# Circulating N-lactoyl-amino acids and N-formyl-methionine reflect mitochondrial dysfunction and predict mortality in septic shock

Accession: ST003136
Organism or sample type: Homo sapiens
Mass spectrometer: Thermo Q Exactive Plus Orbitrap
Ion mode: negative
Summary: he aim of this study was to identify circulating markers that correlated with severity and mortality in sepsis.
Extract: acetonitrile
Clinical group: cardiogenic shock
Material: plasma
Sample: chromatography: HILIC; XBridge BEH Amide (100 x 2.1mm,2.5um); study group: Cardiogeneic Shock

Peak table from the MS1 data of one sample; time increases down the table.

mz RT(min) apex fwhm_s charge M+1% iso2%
132.868 2.38 1.6e5 11 - - -
134.865 2.38 9.2e4 12 - - -
127.897 2.38 6.0e4 17 - - -
669.389 2.38 4.9e4 11 - - -
136.863 2.38 4.6e4 10 - - -
183.139 2.38 4.1e4 31 - - -
228.161 2.38 3.9e4 18 - - -
127.001 2.40 7.4e4 40 - - -
265.065 2.40 6.5e4 16 - - -
553.335 2.40 5.1e4 23 - - -
411.082 2.40 4.3e4 10 - - -
131.076 2.40 3.7e4 12 - - -
113.024 2.42 8.3e5 10 - - -
180.013 2.42 3.9e5 17 - - -
309.055 2.42 3.5e5 18 1 14 -
194.039 2.42 1.8e5 11 - - -
125.900 2.42 1.1e5 40 - - -
181.054 2.42 5.3e4 8 - - -
171.139 2.44 3.4e5 29 - - -
478.295 2.44 2.4e5 23 1 28 -
216.028 2.44 2.4e5 14 - - -
578.246 2.44 2.1e5 34 - - -
279.024 2.44 1.1e5 11 - - -
179.056 2.44 8.4e4 13 - - -
193.955 2.44 8.2e4 15 - - -
226.049 2.44 7.8e4 16 - - -
252.005 2.44 5.6e4 6 - - -
145.041 2.44 5.6e4 22 - - -
146.966 2.44 4.3e4 7 - - -
169.123 2.46 4.4e5 24 1 11 -
293.971 2.46 8.3e4 16 - - -
165.077 2.46 6.6e4 6 - - -
158.939 2.46 5.0e4 44 - - -
374.255 2.46 4.9e4 23 - - -
158.061 2.46 4.7e4 22 - - -
96.970 2.48 2.0e5 5 - - -
195.043 2.48 9.4e4 9 - - -
98.967 2.48 8.4e4 5 - - -
115.036 2.48 5.2e4 7 - - -
263.044 2.50 2.1e5 6 - - -
145.014 2.50 2.0e5 18 - - -
153.019 2.50 1.2e5 9 - - -
194.034 2.50 9.3e4 23 - - -
100.986 2.50 8.1e4 28 - - -
265.041 2.50 7.6e4 5 - - -
196.038 2.50 6.0e4 5 - - -
113.024 2.52 9.9e5 13 1 5 -
145.051 2.52 8.3e5 10 1 7 -
476.278 2.52 6.9e5 19 1 25 -
512.269 2.52 3.0e5 12 - - -
657.332 2.52 1.8e5 10 - - -
175.985 2.52 1.2e5 9 - - -
198.992 2.52 1.2e5 16 - - -
185.013 2.52 1.1e5 13 - - -
110.036 2.52 1.0e5 16 - - -
293.034 2.52 6.9e4 10 - - -
186.114 2.52 6.8e4 11 - - -
526.315 2.52 6.8e4 21 - - -
780.965 2.52 6.6e4 13 - - -
73.012 2.52 6.4e4 7 - - -
256.059 2.52 6.1e4 7 - - -
163.044 2.52 6.1e4 9 - - -
276.055 2.52 5.7e4 5 - - -
372.239 2.52 4.9e4 17 - - -
182.989 2.52 4.3e4 9 - - -
255.160 2.52 4.0e4 19 - - -
254.623 2.54 6.9e5 10 2 34 -
287.612 2.54 5.7e5 9 2 33 -
111.020 2.54 4.4e5 10 - - -
227.067 2.54 3.8e5 10 - - -
452.279 2.54 3.8e5 19 1 25 -
213.086 2.54 3.0e5 6 - - -
85.066 2.54 2.6e5 12 - - -
181.051 2.54 1.6e5 17 - - -
175.098 2.54 1.6e5 9 - - -
311.071 2.54 1.5e5 19 - - -
469.227 2.54 1.3e5 11 - - -
256.628 2.54 1.3e5 6 - - -
287.089 2.54 1.3e5 10 - - -
140.010 2.54 1.2e5 10 - - -
180.067 2.54 9.7e4 10 - - -
163.018 2.54 8.5e4 11 - - -
165.042 2.54 8.5e4 10 - - -
337.120 2.54 6.5e4 5 - - -
129.056 2.56 9.3e5 13 1 8 -
236.093 2.56 5.8e5 10 - - -
268.029 2.56 4.5e5 11 - - -
184.000 2.56 4.4e5 10 - - -
92.035 2.56 3.9e5 88 - - -
166.051 2.56 3.6e5 12 - - -
285.207 2.56 3.5e5 15 1 19 -
226.054 2.56 2.7e5 13 - - -
179.038 2.56 1.9e5 26 - - -
319.140 2.56 1.5e5 10 - - -
185.082 2.56 1.4e5 13 - - -
656.273 2.56 1.2e5 11 - - -
143.083 2.56 1.1e5 6 - - -
251.055 2.56 1.1e5 13 - - -
269.140 2.56 8.7e4 15 - - -
510.253 2.56 8.6e4 12 - - -
127.076 2.56 8.6e4 10 - - -
315.073 2.56 8.5e4 12 - - -
179.046 2.56 8.4e4 7 - - -
275.104 2.56 7.8e4 12 - - -
503.323 2.56 6.4e4 16 - - -
113.061 2.56 6.1e4 24 - - -
193.087 2.56 5.0e4 10 - - -
176.035 2.56 4.7e4 39 - - -
475.161 2.56 4.6e4 10 - - -
83.025 2.58 1.1e6 40 - - -
170.082 2.58 1.0e6 12 1 8 -
157.087 2.58 7.8e5 11 1 10 -
283.264 2.58 6.6e5 11 1 23 -
202.054 2.58 6.2e5 15 1 13 -
89.025 2.58 6.2e5 79 - - -
218.031 2.58 5.9e5 15 - - -
196.994 2.58 5.7e5 12 - - -
281.249 2.58 5.6e5 12 1 20 -
336.160 2.58 4.7e5 11 2 38 -
127.999 2.58 4.5e5 15 - - -
154.947 2.58 4.5e5 11 - - -
209.046 2.58 4.3e5 13 - - -
225.077 2.58 4.2e5 12 - - -
343.140 2.58 3.8e5 11 1 17 -
327.154 2.58 3.8e5 10 2 40 -
357.183 2.58 3.8e5 11 2 44 -
202.109 2.58 3.6e5 13 - - -
389.091 2.58 3.5e5 10 1 16 -
172.098 2.58 3.5e5 12 - - -
265.145 2.58 3.4e5 12 1 19 -
199.098 2.58 3.4e5 15 - - -
203.129 2.58 3.4e5 11 - - -
95.980 2.58 3.3e5 11 - - -
173.957 2.58 3.1e5 11 - - -
181.087 2.58 3.0e5 11 - - -
99.007 2.58 3.0e5 16 - - -
293.176 2.58 2.9e5 15 1 24 -
121.066 2.58 2.9e5 9 - - -
88.004 2.58 2.9e5 12 - - -
312.004 2.58 2.7e5 12 - - -
84.009 2.58 2.6e5 37 - - -
315.042 2.58 2.5e5 15 - - -
119.050 2.58 2.4e5 10 - - -
157.051 2.58 2.4e5 15 - - -
341.124 2.58 2.3e5 9 - - -
309.207 2.58 2.2e5 15 - - -
446.291 2.58 2.2e5 13 1 33 -
316.998 2.58 2.1e5 10 - - -
174.955 2.58 2.0e5 11 - - -
232.980 2.58 2.0e5 10 - - -
349.167 2.58 2.0e5 15 2 62 -
655.069 2.58 2.0e5 12 1 27 -
265.108 2.58 1.9e5 10 - - -
232.925 2.58 1.9e5 8 - - -
330.098 2.58 1.9e5 7 - - -
201.113 2.58 1.8e5 12 - - -
182.028 2.58 1.8e5 12 - - -
181.009 2.58 1.7e5 15 - - -
261.044 2.58 1.7e5 8 - - -
106.059 2.58 1.7e5 13 - - -
600.229 2.58 1.6e5 13 1 43 -
315.136 2.58 1.6e5 8 - - -
143.071 2.58 1.5e5 17 - - -
471.242 2.58 1.4e5 9 - - -
254.961 2.58 1.4e5 11 - - -
253.615 2.58 1.4e5 10 - - -
345.014 2.58 1.4e5 15 - - -
149.082 2.58 1.4e5 9 - - -
135.945 2.58 1.3e5 10 - - -
513.274 2.58 1.3e5 13 - - -
353.114 2.58 1.3e5 8 - - -
313.999 2.58 1.3e5 10 - - -
537.251 2.58 1.2e5 21 - - -
296.618 2.58 1.2e5 11 - - -
247.544 2.58 1.2e5 7 - - -
100.988 2.58 1.1e5 12 - - -
233.103 2.58 1.1e5 16 - - -
108.022 2.58 1.1e5 15 - - -
227.129 2.58 1.1e5 13 - - -
253.135 2.58 1.0e5 15 - - -
348.178 2.58 1.0e5 7 - - -
296.109 2.58 1.0e5 8 - - -
152.072 2.58 1.0e5 13 - - -
345.025 2.58 9.7e4 6 - - -
169.087 2.58 9.7e4 12 - - -
187.098 2.58 9.7e4 20 - - -
79.957 2.58 9.5e4 12 - - -
317.114 2.58 9.0e4 10 - - -
123.045 2.58 9.0e4 15 - - -
350.008 2.58 8.8e4 20 - - -
227.093 2.58 8.6e4 10 - - -
164.035 2.58 8.4e4 17 - - -
187.061 2.58 8.1e4 15 - - -
483.296 2.58 8.0e4 10 - - -
179.035 2.58 7.8e4 15 - - -
215.057 2.58 7.7e4 12 - - -
512.065 2.58 7.7e4 8 - - -
326.146 2.58 7.6e4 7 - - -
116.051 2.58 7.6e4 11 - - -
175.061 2.58 7.4e4 13 - - -
